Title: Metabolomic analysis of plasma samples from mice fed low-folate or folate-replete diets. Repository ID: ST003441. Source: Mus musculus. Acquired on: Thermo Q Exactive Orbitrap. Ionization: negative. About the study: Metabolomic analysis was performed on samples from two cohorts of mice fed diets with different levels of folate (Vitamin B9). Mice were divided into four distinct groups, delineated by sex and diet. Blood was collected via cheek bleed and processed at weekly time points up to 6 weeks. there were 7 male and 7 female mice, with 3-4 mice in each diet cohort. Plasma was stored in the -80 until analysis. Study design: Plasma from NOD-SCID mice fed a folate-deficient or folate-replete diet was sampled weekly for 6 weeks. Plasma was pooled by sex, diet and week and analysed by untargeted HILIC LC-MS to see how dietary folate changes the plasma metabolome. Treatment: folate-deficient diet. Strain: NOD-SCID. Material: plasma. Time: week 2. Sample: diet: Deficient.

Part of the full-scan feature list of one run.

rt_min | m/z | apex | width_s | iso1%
9.20 | 139.985 | 1.5e5 | 17 | -
9.20 | 269.088 | 6.7e4 | 15 | -
9.20 | 222.805 | 6.3e4 | 14 | -
9.20 | 169.087 | 6.1e4 | 65 | -
9.20 | 166.058 | 4.8e4 | 27 | -
9.20 | 219.170 | 4.3e4 | 12 | -
9.22 | 554.160 | 3.3e5 | 28 | -
9.22 | 205.053 | 1.5e5 | 39 | -
9.22 | 278.982 | 1.5e5 | 24 | -
9.22 | 97.030 | 1.2e5 | 21 | -
9.22 | 154.948 | 1.1e5 | 22 | -
9.22 | 314.100 | 8.7e4 | 10 | -
9.22 | 329.098 | 6.7e4 | 7 | -
9.22 | 265.148 | 6.7e4 | 27 | -
9.22 | 217.808 | 5.5e4 | 10 | -
9.22 | 548.060 | 5.2e4 | 21 | -
9.22 | 349.163 | 4.1e4 | 7 | -
9.24 | 302.136 | 4.3e5 | 13 | 16
9.24 | 239.065 | 3.5e5 | 8 | -
9.24 | 535.157 | 3.4e5 | 8 | -
9.24 | 444.087 | 2.8e5 | 27 | -
9.24 | 280.926 | 1.1e5 | 7 | -
9.24 | 227.104 | 1.0e5 | 14 | -
9.24 | 282.924 | 9.2e4 | 3 | -
9.24 | 265.020 | 8.1e4 | 19 | -
9.24 | 231.099 | 7.7e4 | 15 | -
9.24 | 159.078 | 7.3e4 | 9 | -
9.24 | 278.929 | 7.0e4 | 7 | -
9.24 | 204.056 | 6.8e4 | 15 | -
9.24 | 331.125 | 5.8e4 | 9 | -
9.24 | 703.211 | 5.7e4 | 6 | -
9.24 | 986.801 | 5.6e4 | 14 | -
9.24 | 281.151 | 4.7e4 | 12 | -
9.24 | 249.047 | 4.1e4 | 7 | -
9.24 | 378.073 | 3.9e4 | 8 | -
9.26 | 187.073 | 2.0e5 | 10 | -
9.26 | 300.121 | 1.7e5 | 14 | -
9.26 | 187.109 | 1.6e5 | 13 | -
9.26 | 322.114 | 1.6e5 | 9 | -
9.26 | 227.065 | 1.6e5 | 10 | -
9.26 | 205.018 | 1.5e5 | 9 | -
9.26 | 334.106 | 7.4e4 | 8 | -
9.26 | 534.160 | 6.9e4 | 7 | -
9.26 | 232.083 | 6.5e4 | 5 | -
9.26 | 465.305 | 6.3e4 | 31 | -
9.26 | 357.078 | 4.4e4 | 8 | -
9.28 | 145.057 | 4.3e5 | 10 | -
9.28 | 181.029 | 3.7e5 | 13 | -
9.28 | 130.088 | 2.7e5 | 72 | -
9.28 | 108.013 | 2.3e5 | 10 | -
9.28 | 459.170 | 2.0e5 | 7 | 29
9.28 | 288.076 | 1.9e5 | 9 | -
9.28 | 145.016 | 1.8e5 | 12 | -
9.28 | 385.093 | 1.7e5 | 9 | -
9.28 | 403.103 | 1.6e5 | 8 | -
9.28 | 333.112 | 1.6e5 | 9 | -
9.28 | 140.072 | 1.0e5 | 57 | -
9.28 | 213.050 | 7.8e4 | 7 | -
9.28 | 503.146 | 7.7e4 | 12 | -
9.28 | 183.018 | 6.6e4 | 15 | -
9.28 | 332.116 | 6.0e4 | 6 | -
9.28 | 269.212 | 5.7e4 | 8 | -
9.28 | 457.168 | 5.3e4 | 6 | -
9.28 | 261.055 | 4.8e4 | 6 | -
9.28 | 209.935 | 3.9e4 | 13 | -
9.28 | 367.070 | 3.7e4 | 13 | -
9.30 | 203.021 | 3.6e5 | 9 | -
9.30 | 360.012 | 3.5e5 | 14 | -
9.30 | 481.165 | 3.2e5 | 8 | 17
9.30 | 356.150 | 3.0e5 | 10 | 23
9.30 | 495.165 | 2.2e5 | 8 | -
9.30 | 329.088 | 1.8e5 | 8 | -
9.30 | 549.057 | 1.3e5 | 20 | -
9.30 | 276.064 | 1.2e5 | 7 | -
9.30 | 291.132 | 8.1e4 | 9 | -
9.30 | 475.147 | 7.5e4 | 7 | -
9.30 | 281.028 | 7.2e4 | 10 | -
9.30 | 649.217 | 7.2e4 | 7 | -
9.30 | 185.155 | 6.5e4 | 65 | -
9.30 | 84.046 | 6.4e4 | 9 | -
9.30 | 74.991 | 6.2e4 | 33 | -
9.30 | 536.160 | 5.8e4 | 7 | -
9.30 | 371.072 | 5.5e4 | 7 | -
9.30 | 872.604 | 5.1e4 | 49 | -
9.30 | 402.166 | 4.5e4 | 7 | -
9.30 | 295.228 | 4.2e4 | 21 | -
9.30 | 124.040 | 4.1e4 | 17 | -
9.30 | 123.905 | 4.0e4 | 8 | -
9.32 | 146.059 | 4.6e5 | 12 | -
9.32 | 321.081 | 4.6e5 | 16 | -
9.32 | 109.041 | 3.8e5 | 10 | -
9.32 | 125.036 | 2.4e5 | 13 | -
9.32 | 259.013 | 2.0e5 | 21 | -
9.32 | 79.957 | 1.8e5 | 7 | -
9.32 | 438.985 | 1.4e5 | 10 | -
9.32 | 101.072 | 8.4e4 | 9 | -
9.32 | 842.562 | 8.0e4 | 50 | -
9.32 | 181.966 | 6.4e4 | 14 | -
9.32 | 524.201 | 6.3e4 | 7 | -
9.32 | 95.976 | 5.7e4 | 5 | -
